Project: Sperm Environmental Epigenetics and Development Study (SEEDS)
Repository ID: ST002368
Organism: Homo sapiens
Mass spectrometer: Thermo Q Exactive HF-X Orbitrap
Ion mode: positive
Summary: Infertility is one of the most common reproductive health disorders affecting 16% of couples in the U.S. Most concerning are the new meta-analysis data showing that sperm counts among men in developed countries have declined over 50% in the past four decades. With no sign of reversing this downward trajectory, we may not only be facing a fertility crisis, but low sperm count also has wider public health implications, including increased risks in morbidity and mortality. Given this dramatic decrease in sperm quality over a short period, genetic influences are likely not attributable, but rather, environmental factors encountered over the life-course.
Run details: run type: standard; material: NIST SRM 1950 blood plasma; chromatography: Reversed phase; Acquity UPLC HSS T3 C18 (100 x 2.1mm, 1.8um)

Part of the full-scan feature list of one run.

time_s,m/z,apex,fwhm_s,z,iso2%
1100,325.9837,5.4e5,19,-,-
1100,154.1227,5.2e5,9,-,-
1100,759.8640,4.9e5,11,-,-
1100,228.0038,4.4e5,39,-,-
1100,320.9563,4.3e5,40,-,-
1100,292.9577,4.2e5,19,-,-
1100,179.1043,4.2e5,8,-,-
1100,319.9568,4.1e5,15,-,-
1100,203.9933,3.9e5,15,-,-
1100,245.0995,3.6e5,9,-,-
1102,421.2550,5.7e6,9,2,-
1102,420.7559,4.4e6,9,-,-
1102,305.9775,5.5e5,44,-,-
1102,156.0014,5.0e5,6,-,-
1102,202.9460,4.7e5,11,-,-
1102,88.9684,3.9e5,14,-,-
1103,394.7653,1.7e6,6,-,-
1103,393.2663,1.3e6,6,-,-
1103,394.2663,1.2e6,6,-,-
1103,238.0245,5.8e5,14,-,-
1105,766.5758,1.1e7,6,1,-
1106,753.5888,1.1e7,6,1,-
1106,792.5916,7.0e6,9,-,-
1106,818.5680,6.8e6,4,-,-
1106,796.5863,6.0e6,7,-,-
1106,830.5681,5.1e6,6,1,-
1106,834.6024,2.0e6,7,-,-
1106,718.5755,1.3e6,6,-,-
1106,89.6165,1.2e6,7,-,-
1106,217.1799,4.2e5,30,-,-
1108,780.5522,8.1e6,6,1,-
1108,478.3294,5.0e6,9,-,-
1108,81.0699,3.9e6,4,-,-
1108,184.0735,3.6e6,9,-,-
1108,91.0543,3.2e6,7,-,-
1108,95.0856,2.8e6,6,-,-
1108,750.5440,2.1e6,12,-,-
1108,140.0683,2.1e6,9,-,-
1108,441.2976,1.5e6,12,-,-
1108,413.2663,1.0e6,15,-,-
1108,393.2093,4.1e5,33,-,-
1109,810.6018,1.0e7,5,1,-
1109,434.2632,1.2e6,6,-,-
1109,433.7639,8.7e5,9,-,-
1110,790.5731,8.9e6,5,-,-
1110,793.5947,3.4e6,9,-,-
1110,335.1252,1.6e6,10,-,-
1110,424.7585,9.0e5,5,-,-
1112,412.7588,3.7e6,7,-,-
1112,413.7559,1.3e6,6,-,-
1112,126.9816,4.2e5,12,-,-
1114,757.6226,2.9e6,6,-,-
1115,478.3294,1.2e7,6,1,-
1115,409.2549,8.9e6,6,2,-
1115,371.2090,4.9e6,6,-,-
1115,407.7557,4.3e6,8,-,-
1115,744.5909,4.0e6,6,-,-
1115,339.1828,3.3e6,6,-,-
1115,373.2044,1.8e6,5,-,-
1117,74.0682,3.6e5,17,-,-
1118,123.9930,1.2e7,41,-,-
1118,102.0550,5.4e5,25,-,-
1118,237.1097,4.5e5,12,-,-
1118,211.1305,4.4e5,17,-,-
1120,834.6019,8.4e6,6,-,-
1120,425.7662,3.0e6,6,-,-
1120,195.0629,4.9e5,12,-,-
1120,170.0965,4.7e5,12,-,-
1120,249.1097,4.7e5,14,-,-
1120,203.9933,4.5e5,12,-,-
1120,134.0111,3.9e5,11,-,-
1120,158.0966,3.9e5,13,-,-
1120,85.0648,3.8e5,11,-,-
1121,783.6380,1.2e6,6,-,-
1121,319.9567,4.4e5,13,-,-
1121,76.0474,3.8e5,20,-,-
1123,770.6067,2.6e6,5,1,-
1123,504.3452,1.9e6,9,-,-
1123,215.0526,4.5e5,8,-,-
1123,108.9593,4.1e5,16,-,-
1123,228.0038,4.0e5,19,-,-
1124,167.9879,8.7e6,20,-,-
1124,433.7638,6.7e6,5,-,-
1124,171.9812,5.1e5,41,-,-
1126,155.0068,4.6e5,19,-,-
1126,124.0952,4.2e5,14,-,-
1129,421.7637,1.0e7,6,-,-
1129,422.2634,1.0e7,6,2,-
1129,337.1670,7.2e6,6,-,-
1129,506.3608,6.7e6,9,1,-
1129,420.7634,4.3e6,8,2,-
1129,815.5627,2.9e6,6,-,-
1129,339.1626,2.9e6,6,-,-
1129,87.3980,2.7e6,6,-,-
1129,338.1648,2.0e6,6,-,-
1129,220.0140,4.3e5,16,-,-
1131,223.0273,5.8e5,16,-,-
1131,209.0094,5.5e5,24,-,-
1132,167.9879,9.2e6,8,-,-
1132,836.6176,4.8e6,5,-,-
